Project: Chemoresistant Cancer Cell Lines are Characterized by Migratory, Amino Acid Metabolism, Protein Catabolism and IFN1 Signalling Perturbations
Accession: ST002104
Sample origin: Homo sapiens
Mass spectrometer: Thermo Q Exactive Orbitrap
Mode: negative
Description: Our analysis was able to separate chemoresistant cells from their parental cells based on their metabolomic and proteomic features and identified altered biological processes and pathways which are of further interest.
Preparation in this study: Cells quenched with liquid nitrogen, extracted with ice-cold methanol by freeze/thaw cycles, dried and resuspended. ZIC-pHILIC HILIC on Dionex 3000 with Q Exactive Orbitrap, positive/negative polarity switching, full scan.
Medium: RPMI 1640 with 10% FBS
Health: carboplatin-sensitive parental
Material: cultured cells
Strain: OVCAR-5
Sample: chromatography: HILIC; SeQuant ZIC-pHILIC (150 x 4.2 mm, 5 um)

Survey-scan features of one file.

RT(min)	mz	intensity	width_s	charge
15.40	448.7950	8.0e5	16	-
15.40	644.6521	7.3e5	27	-
15.40	618.7288	7.1e5	25	-
15.40	226.9127	6.8e5	19	-
15.40	636.6963	6.8e5	25	-
15.40	494.7479	6.7e5	28	-
15.40	202.9339	6.5e5	29	-
15.40	446.7992	5.6e5	26	-
15.40	542.7570	5.5e5	8	-
15.40	428.8085	5.5e5	10	-
15.40	353.8316	4.4e5	9	-
15.40	462.7918	3.7e5	7	-
15.40	487.7682	3.7e5	5	-
15.40	369.7882	3.2e5	7	-
15.41	460.7667	1.8e6	32	-
15.41	624.7469	1.7e6	18	-
15.41	568.7246	1.5e6	28	-
15.41	390.8357	1.4e6	25	-
15.41	114.9542	1.3e6	27	-
15.41	377.8348	1.1e6	12	-
15.41	490.7718	1.1e6	7	-
15.41	388.8145	8.5e5	26	-
15.41	498.7572	8.5e5	25	-
15.41	97.9776	8.4e5	37	-
15.41	722.6976	8.1e5	18	-
15.41	475.7526	7.7e5	26	-
15.41	472.8216	7.2e5	15	-
15.41	571.7340	6.4e5	6	-
15.41	543.7562	6.3e5	13	-
15.41	521.7603	6.2e5	20	-
15.41	382.8124	5.8e5	30	-
15.43	431.8151	1.9e6	11	-
15.43	464.8002	1.5e6	15	-
15.43	436.7926	1.4e6	14	-
15.43	632.7013	1.2e6	26	-
15.43	430.8159	1.2e6	6	-
15.43	416.7953	1.2e6	18	-
15.43	402.8355	1.1e6	16	-
15.43	522.7591	1.0e6	13	-
15.43	435.7932	8.4e5	11	-
15.43	495.7483	7.2e5	28	-
15.43	400.8274	5.7e5	15	-
15.43	552.7639	5.4e5	8	-
15.43	444.7753	4.9e5	28	-
15.43	246.9112	4.9e5	26	-
15.43	98.9633	4.7e5	5	-
15.43	279.9167	4.7e5	5	-
15.43	116.9512	4.5e5	27	-
15.43	239.9241	4.1e5	5	-
15.44	494.8053	2.4e6	17	-
15.44	662.7397	1.6e6	16	-
15.44	728.7130	1.6e6	15	-
15.44	606.7804	1.2e6	17	-
15.44	439.7993	1.0e6	20	-
15.44	379.8319	9.5e5	14	-
15.44	484.7971	9.3e5	7	-
15.44	492.7810	8.9e5	14	-
15.44	332.8770	8.2e5	24	-
15.44	578.7380	8.0e5	15	-
15.44	359.8353	5.8e5	8	-
15.44	596.7406	5.7e5	10	-
15.44	684.7002	5.4e5	7	-
15.44	786.6711	4.9e5	14	-
15.44	392.8793	4.9e5	14	-
15.44	559.7755	4.4e5	7	-
15.46	556.7756	2.6e6	19	-
15.46	224.9157	2.0e6	25	-
15.46	483.7978	1.4e6	5	-
15.46	401.8376	1.3e6	7	-
15.46	664.7380	1.3e6	15	-
15.46	493.7805	1.2e6	16	-
15.46	414.8148	1.1e6	17	-
15.46	512.7677	1.1e6	26	-
15.46	463.8019	1.0e6	16	-
15.46	485.7965	9.9e5	13	-
15.46	506.7949	8.9e5	14	-
15.46	461.7935	8.7e5	22	-
15.46	424.8310	8.3e5	9	-
15.46	554.7585	7.7e5	20	-
15.46	287.9297	7.1e5	9	-
15.46	386.8174	7.1e5	26	-
15.46	183.9625	6.9e5	7	-
15.46	477.8133	6.7e5	14	-
15.46	1048.6014	6.7e5	8	-
15.46	436.8193	5.8e5	6	-
15.46	221.9582	5.5e5	9	-
15.46	140.9391	4.7e5	7	-
15.47	382.8393	2.4e6	16	-
15.47	381.8410	2.3e6	14	-
15.47	181.9657	1.8e6	8	-
15.47	378.8333	1.6e6	22	-
15.47	496.7993	1.5e6	23	-
15.47	308.8500	1.3e6	26	-
15.47	730.7091	1.1e6	16	-
15.47	507.7996	1.0e6	14	-
15.47	416.8592	9.9e5	12	-
15.47	328.8589	9.8e5	15	-
15.47	513.7764	9.7e5	18	-
15.47	329.8575	9.6e5	5	-
15.47	358.8367	9.3e5	19	-
